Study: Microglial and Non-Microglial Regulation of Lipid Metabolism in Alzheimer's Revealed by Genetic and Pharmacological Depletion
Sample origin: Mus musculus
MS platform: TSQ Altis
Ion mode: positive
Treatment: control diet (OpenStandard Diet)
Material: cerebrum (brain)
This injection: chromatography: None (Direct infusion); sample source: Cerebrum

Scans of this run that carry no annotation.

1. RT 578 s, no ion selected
680.4117(89)
681.4754(32)
682.3996(6)
738.5910(5)
740.5146(53)
741.5158(18)
742.5809(4)
764.5702(2)
766.5440(100)
767.5613(44)
768.5290(19)
769.5993(5)
788.5744(5)
789.5309(3)
792.6279(8)
793.5707(4)
794.5898(28)
795.5664(11)
796.7370(3)
812.6244(5)
813.6568(2)
814.5911(2)
816.5316(6)
838.4660(2)
840.6060(3)

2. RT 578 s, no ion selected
680.4189(85)
681.4360(25)
682.4039(6)
738.5524(4)
739.5432(3)
740.5192(43)
741.5344(15)
742.4817(3)
764.5402(4)
766.5424(100)
767.5853(33)
768.5777(14)
769.4451(4)
788.5037(4)
789.5724(4)
790.5304(3)
792.5453(9)
793.6759(5)
794.5724(23)
795.5598(13)
796.5925(3)
812.5172(6)
813.5173(3)
814.5613(4)
816.5729(6)
840.6021(3)

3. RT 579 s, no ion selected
680.4250(87)
681.4269(26)
682.4442(6)
738.5587(5)
740.5380(47)
741.5196(18)
742.4751(3)
764.6725(3)
765.5280(2)
766.5284(100)
767.5404(46)
768.5621(25)
769.5510(8)
788.4681(5)
790.6166(3)
792.4656(7)
793.5434(3)
794.5742(27)
795.7057(13)
812.5389(11)
813.5291(3)
814.6288(2)
816.6186(4)
817.6302(3)
840.5665(3)

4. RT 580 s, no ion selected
680.4221(77)
681.4266(27)
682.4857(5)
738.5098(5)
739.5835(3)
740.5071(46)
741.5206(17)
742.5456(4)
766.5549(100)
767.5527(36)
768.5517(22)
769.5771(5)
788.5455(4)
789.3717(3)
790.5120(2)
792.5237(9)
793.5978(4)
794.6608(25)
795.5679(11)
796.5104(3)
812.6244(8)
813.4814(2)
816.5085(4)
840.5584(4)

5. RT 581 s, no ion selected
680.4250(89)
681.4106(27)
682.4103(6)
738.5185(5)
740.5026(48)
741.5612(16)
742.4432(4)
764.5411(3)
766.5584(100)
767.5406(40)
768.5530(20)
769.5876(5)
788.5272(5)
792.6107(5)
793.4960(4)
794.6047(26)
795.5652(9)
796.5805(4)
812.4559(5)
813.5903(3)
816.4774(5)
817.6877(2)
840.6569(3)

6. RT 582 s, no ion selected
680.4000(76)
681.4070(25)
682.4240(6)
738.5569(4)
740.5361(42)
741.5640(15)
742.5630(5)
764.5650(3)
766.5457(100)
767.5561(36)
768.5717(14)
769.5731(4)
788.5334(3)
789.5327(2)
792.6105(6)
793.6053(3)
794.5999(18)
795.5414(9)
796.5490(2)
812.6088(6)
816.5817(3)

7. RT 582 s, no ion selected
680.4143(88)
681.4222(34)
682.4267(4)
738.5059(9)
739.4476(3)
740.5419(56)
741.5250(18)
742.5801(4)
764.6102(4)
766.5508(100)
767.5519(46)
768.5483(19)
769.5385(6)
788.6002(6)
790.5579(2)
792.5952(8)
793.5923(2)
794.5577(27)
795.6851(10)
796.5506(2)
812.5217(5)
813.4934(2)
814.4543(2)
815.5979(2)
816.5214(6)
817.6252(3)
838.5577(2)
840.5805(2)

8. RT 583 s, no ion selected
680.4130(98)
681.4713(32)
682.3973(7)
738.5496(6)
740.6188(42)
741.5435(19)
742.5276(5)
764.5718(2)
766.5435(100)
767.5436(41)
768.5789(23)
769.6290(5)
788.5811(4)
789.5150(2)
790.5928(3)
792.5894(11)
793.5044(5)
794.5612(29)
795.5727(11)
796.6022(3)
812.5282(5)
813.5485(4)
814.5938(2)
816.6313(4)
817.5532(3)
840.6006(3)

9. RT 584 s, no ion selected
680.4086(77)
681.4173(22)
682.3257(4)
738.5016(5)
740.5438(44)
741.5145(19)
742.4854(3)
764.4553(4)
766.5356(100)
767.5364(40)
768.5463(15)
769.5949(6)
788.4864(4)
789.4920(2)
792.5955(7)
793.6020(4)
794.5845(20)
795.5830(9)
796.5026(3)
812.4926(6)
813.5189(3)
816.5902(3)
840.5672(3)

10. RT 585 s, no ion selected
680.4148(74)
681.4283(31)
682.4454(6)
738.4400(7)
740.5237(48)
741.5090(16)
742.4896(4)
764.5187(4)
766.5308(100)
767.5718(35)
768.5574(20)
769.6873(5)
788.4912(5)
792.5912(8)
793.5916(2)
794.5540(24)
795.5949(8)
796.4832(3)
812.5528(7)
813.5162(3)
814.4848(2)
816.5355(4)
817.5974(2)
840.5583(3)

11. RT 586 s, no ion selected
680.4190(91)
681.4745(32)
682.4000(6)
738.6337(5)
739.5515(4)
740.5137(46)
741.5002(16)
742.5602(4)
764.5010(2)
766.5651(100)
767.5552(43)
768.5677(18)
769.5480(8)
770.6402(2)
788.5502(5)
790.6039(3)
791.6374(2)
792.5906(7)
793.4370(4)
794.6828(25)
795.6675(11)
796.6853(3)
812.5098(7)
813.5957(3)
814.5098(3)
816.5314(7)
817.5704(3)
840.5400(3)

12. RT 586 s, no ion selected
680.4171(100)
681.4165(31)
682.4636(6)
738.6335(2)
740.5220(46)
741.6390(21)
742.5875(5)
764.6381(5)
766.5555(96)
767.5360(46)
768.5516(18)
769.6116(4)
788.5781(3)
789.6432(3)
792.5995(6)
793.5746(3)
794.6005(32)
795.6085(13)
812.5649(7)
813.4843(3)
814.5787(3)
816.5853(7)
840.5654(3)
